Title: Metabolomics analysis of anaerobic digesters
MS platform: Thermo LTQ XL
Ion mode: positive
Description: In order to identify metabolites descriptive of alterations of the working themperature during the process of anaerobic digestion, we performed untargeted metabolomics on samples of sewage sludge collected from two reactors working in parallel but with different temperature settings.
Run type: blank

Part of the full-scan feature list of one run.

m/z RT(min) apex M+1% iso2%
200.019 18.11 1.3e4 - -
192.544 18.11 9.4e3 - -
231.518 18.11 8.1e3 - -
324.061 18.12 1.3e4 - -
222.152 18.12 8.6e3 - -
609.176 18.14 1.1e4 - -
164.107 18.15 1.1e5 - -
286.107 18.15 3.0e4 - -
200.019 18.17 1.0e4 - -
512.895 18.17 8.0e3 - -
140.001 18.18 3.7e5 - -
325.072 18.18 3.8e4 - -
235.944 18.18 2.4e4 - -
241.528 18.18 1.5e4 - -
158.996 18.20 1.3e5 - -
268.096 18.20 2.2e4 - -
256.973 18.20 1.0e4 - -
326.068 18.21 2.3e4 - -
164.098 18.21 1.6e4 - -
452.849 18.21 1.6e4 - -
81.520 18.21 1.2e4 - -
256.933 18.21 9.0e3 - -
149.081 18.21 8.3e3 - -
294.966 18.23 1.3e4 - -
286.129 18.23 1.0e4 - -
164.100 18.24 2.5e4 - -
164.140 18.24 1.9e4 - -
167.110 18.24 1.5e4 - -
220.021 18.24 9.0e3 - -
351.908 18.26 9.4e3 - -
141.113 18.26 9.0e3 - -
196.906 18.27 1.6e4 - -
166.116 18.27 1.6e4 - -
243.287 18.27 9.0e3 - -
164.087 18.29 8.5e3 - -
60.044 18.29 8.0e3 - -
286.120 18.30 3.8e4 - -
200.996 18.30 2.0e4 - -
146.094 18.30 1.6e4 - -
315.976 18.30 1.1e4 - -
270.094 18.30 9.9e3 - -
164.106 18.32 9.6e4 - -
130.491 18.33 4.6e4 - -
231.518 18.33 8.5e3 - -
354.560 18.33 8.2e3 - -
204.994 18.35 1.4e4 - -
202.500 18.35 9.6e3 - -
89.070 18.35 8.8e3 - -
288.120 18.36 1.3e4 - -
196.904 18.38 1.7e4 - -
98.975 18.38 1.6e4 - -
77.004 18.38 1.2e4 - -
114.091 18.39 3.0e4 - -
449.218 18.39 1.8e4 - -
286.128 18.41 1.2e4 - -
269.101 18.41 1.0e4 - -
79.989 18.42 3.0e5 - -
256.973 18.42 1.0e4 - -
137.889 18.42 9.9e3 - -
200.027 18.42 8.2e3 - -
196.899 18.44 1.2e4 - -
256.934 18.44 1.1e4 - -
163.132 18.45 1.3e4 - -
77.004 18.45 8.2e3 - -
140.002 18.47 3.3e5 3 -
118.086 18.47 1.5e4 - -
200.019 18.47 1.3e4 - -
192.052 18.47 8.8e3 - -
326.068 18.48 2.2e4 - -
129.992 18.48 9.8e3 - -
195.902 18.48 9.5e3 - -
123.091 18.50 2.9e5 - -
109.978 18.50 2.4e4 - -
158.986 18.50 1.3e4 - -
286.098 18.50 1.3e4 - -
193.143 18.50 1.2e4 - -
149.023 18.50 1.0e4 - -
267.172 18.50 9.0e3 - -
164.085 18.50 8.7e3 - -
114.091 18.51 3.4e4 - -
305.087 18.51 1.5e4 - -
351.907 18.53 1.1e4 - -
256.945 18.53 9.4e3 - -
166.106 18.54 2.7e5 - -
325.073 18.54 3.5e4 - -
118.086 18.54 1.8e4 - -
180.978 18.54 1.3e4 - -
167.963 18.54 9.6e3 - -
268.097 18.56 4.2e4 - -
146.094 18.56 2.5e4 - -
279.159 18.56 2.3e4 - -
135.101 18.56 1.1e4 - -
202.027 18.56 1.0e4 - -
315.976 18.56 9.0e3 - -
137.890 18.56 8.2e3 - -
326.067 18.57 2.1e4 - -
354.942 18.57 8.9e3 - -
325.073 18.59 2.7e4 - -
98.975 18.59 1.5e4 - -
164.092 18.59 9.5e3 - -
